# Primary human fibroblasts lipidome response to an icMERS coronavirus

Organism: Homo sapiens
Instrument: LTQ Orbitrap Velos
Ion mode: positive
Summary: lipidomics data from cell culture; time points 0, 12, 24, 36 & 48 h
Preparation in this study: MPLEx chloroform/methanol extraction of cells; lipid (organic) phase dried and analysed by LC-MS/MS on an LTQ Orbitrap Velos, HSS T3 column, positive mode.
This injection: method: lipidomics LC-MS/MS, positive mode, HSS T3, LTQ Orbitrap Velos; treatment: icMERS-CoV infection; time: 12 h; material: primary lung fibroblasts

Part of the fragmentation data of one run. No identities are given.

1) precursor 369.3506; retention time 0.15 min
309.025:1.00
287.178:0.60
271.134:0.58
257.286:0.51
243.215:0.51
234.221:0.53
225.966:0.60
188.914:0.55
137.145:0.57
135.089:0.64

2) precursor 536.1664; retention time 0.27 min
415.038:0.18
359.029:0.12
344.978:0.33
326.966:0.20
299.062:0.97
281.051:1.00
223.065:0.12
221.085:0.19
167.056:0.12
149.045:0.70

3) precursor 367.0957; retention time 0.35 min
340.199:0.23
322.288:0.08
321.221:0.06
312.782:0.09
309.039:1.00
294.201:0.08
219.072:0.06
153.146:0.08
144.898:0.14
137.091:0.06

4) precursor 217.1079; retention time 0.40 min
199.084:0.72
173.137:1.00
155.026:0.59
147.118:0.08
111.139:0.20

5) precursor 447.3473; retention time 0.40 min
431.129:1.00
430.165:0.19
429.214:0.51
400.662:0.12
389.218:0.11
307.213:0.31
289.052:0.57
148.976:0.12
141.102:0.53
85.001:0.21

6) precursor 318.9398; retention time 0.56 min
300.978:1.00
277.047:0.05
273.333:0.06
260.223:0.08
258.905:0.11
215.143:0.05
208.779:0.14
195.054:0.05
181.119:0.06
164.957:0.11

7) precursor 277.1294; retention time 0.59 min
259.838:0.41
259.115:1.00
219.090:0.20
214.024:0.19
203.113:0.95
163.049:0.20
157.045:0.72
151.099:0.30
145.998:0.40
119.116:0.16

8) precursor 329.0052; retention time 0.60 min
312.267:0.06
311.302:0.07
302.734:0.10
269.205:0.08
255.039:0.08
252.970:1.00
250.954:0.55
197.104:0.09
181.111:0.10
175.064:0.07

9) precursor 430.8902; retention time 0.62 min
413.108:0.14
387.953:0.13
372.426:0.11
370.839:0.14
343.069:0.18
342.170:0.11
320.965:1.00
319.168:0.38
308.971:0.11
209.066:0.13

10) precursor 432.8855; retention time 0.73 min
415.156:1.00
373.031:0.18
369.335:0.11
368.367:0.10
363.020:0.08
323.057:0.46
320.891:0.49
318.916:0.14
210.846:0.12
142.999:0.10

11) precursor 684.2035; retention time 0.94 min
666.616:0.07
665.834:0.17
651.329:0.10
600.480:0.08
599.221:0.10
542.819:0.07
429.135:1.00
354.997:0.22
340.948:0.12
281.183:0.11

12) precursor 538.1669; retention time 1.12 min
521.207:1.00
520.252:0.11
505.110:0.51
494.130:0.07
478.952:0.12
449.409:0.05
354.264:0.09
283.100:0.09
282.151:0.09
281.097:0.10

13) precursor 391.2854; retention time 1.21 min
374.233:0.03
346.962:0.04
331.052:0.03
279.154:1.00
277.728:0.03
261.094:0.18
167.100:0.24
148.934:0.97
113.128:0.21
71.072:0.09

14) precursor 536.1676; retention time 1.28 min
415.040:0.18
344.978:0.29
341.017:0.10
326.965:0.09
299.062:0.90
281.052:1.00
221.085:0.10
167.056:0.18
149.045:0.78
147.066:0.11

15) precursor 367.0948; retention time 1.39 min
349.392:0.14
340.063:0.51
309.029:1.00
307.210:0.05
284.954:0.04
282.146:0.06
280.899:0.04
237.125:0.04
233.232:0.07
133.006:0.04

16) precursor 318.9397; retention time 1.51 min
300.945:1.00
284.241:0.07
275.179:0.11
260.079:0.08
258.951:0.23
234.178:0.20
219.053:0.12
193.189:0.13
177.178:0.09
112.017:0.07

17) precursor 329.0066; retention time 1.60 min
310.946:0.09
285.292:0.05
283.270:0.07
252.989:1.00
251.054:0.57
247.118:0.10
243.992:0.06
209.136:0.16
195.097:0.05
174.976:0.12

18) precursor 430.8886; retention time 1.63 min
413.192:0.25
409.445:0.16
385.260:0.36
358.966:0.18
343.003:0.21
342.180:0.23
320.920:1.00
318.996:0.58
210.952:0.17
208.905:0.22

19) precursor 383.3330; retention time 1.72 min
365.968:0.35
365.211:1.00
340.690:0.17
327.404:0.34
325.261:0.32
322.923:0.51
284.946:0.25
281.101:0.18
164.875:0.16
122.953:0.19

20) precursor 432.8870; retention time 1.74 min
417.786:0.13
416.432:0.25
415.262:1.00
414.479:0.18
413.259:0.15
387.207:0.13
375.376:0.18
323.122:0.65
320.998:0.72
279.256:0.19

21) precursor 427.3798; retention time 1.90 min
410.140:0.06
409.183:0.11
383.207:0.03
315.205:0.31
287.920:0.05
287.242:0.32
269.117:1.00
267.211:0.04
129.001:0.21
111.062:0.16

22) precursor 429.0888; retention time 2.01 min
402.027:0.10
386.468:0.12
371.182:0.17
369.172:0.12
359.094:0.25
341.738:0.21
341.070:1.00
326.945:0.09
318.997:0.65
270.124:0.17

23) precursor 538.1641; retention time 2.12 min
526.722:0.08
521.223:1.00
520.138:0.16
505.358:0.38
479.224:0.04
452.817:0.04
432.662:0.04
299.069:0.04
283.135:0.10
221.185:0.05

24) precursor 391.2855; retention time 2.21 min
374.237:0.03
373.296:0.04
279.134:1.00
277.695:0.06
261.025:0.18
167.105:0.17
148.901:0.87
113.062:0.24
71.098:0.10

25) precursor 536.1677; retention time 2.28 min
415.038:0.17
359.026:0.09
344.978:0.38
326.965:0.14
299.062:1.00
281.052:0.89
223.063:0.09
167.057:0.15
149.045:0.68
104.141:0.07

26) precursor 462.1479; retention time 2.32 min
450.851:0.04
445.228:1.00
444.301:0.13
436.418:0.12
401.995:0.04
399.479:0.02
381.263:0.02
377.044:0.05
347.132:0.04
136.990:0.02

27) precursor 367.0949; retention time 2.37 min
348.749:0.05
340.065:0.21
309.010:1.00
304.219:0.11
239.272:0.04
211.127:0.04
203.186:0.06
183.151:0.16
131.023:0.06
120.966:0.05

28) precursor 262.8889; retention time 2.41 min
245.279:1.00
222.011:0.12
221.165:0.18
217.754:0.19
203.194:0.07
200.215:0.17
164.869:0.11
161.015:0.07
144.913:0.08
83.014:0.10

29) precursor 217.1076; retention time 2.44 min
199.042:0.40
176.057:0.46
173.805:0.08
173.106:0.53
172.144:0.15
158.020:0.29
155.101:1.00
129.054:0.07
119.028:0.26
114.093:0.09

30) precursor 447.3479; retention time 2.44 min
431.165:1.00
430.187:0.27
429.186:0.19
342.173:0.07
327.251:0.07
307.341:0.14
289.123:0.58
142.976:0.05
141.094:0.49
85.066:0.15
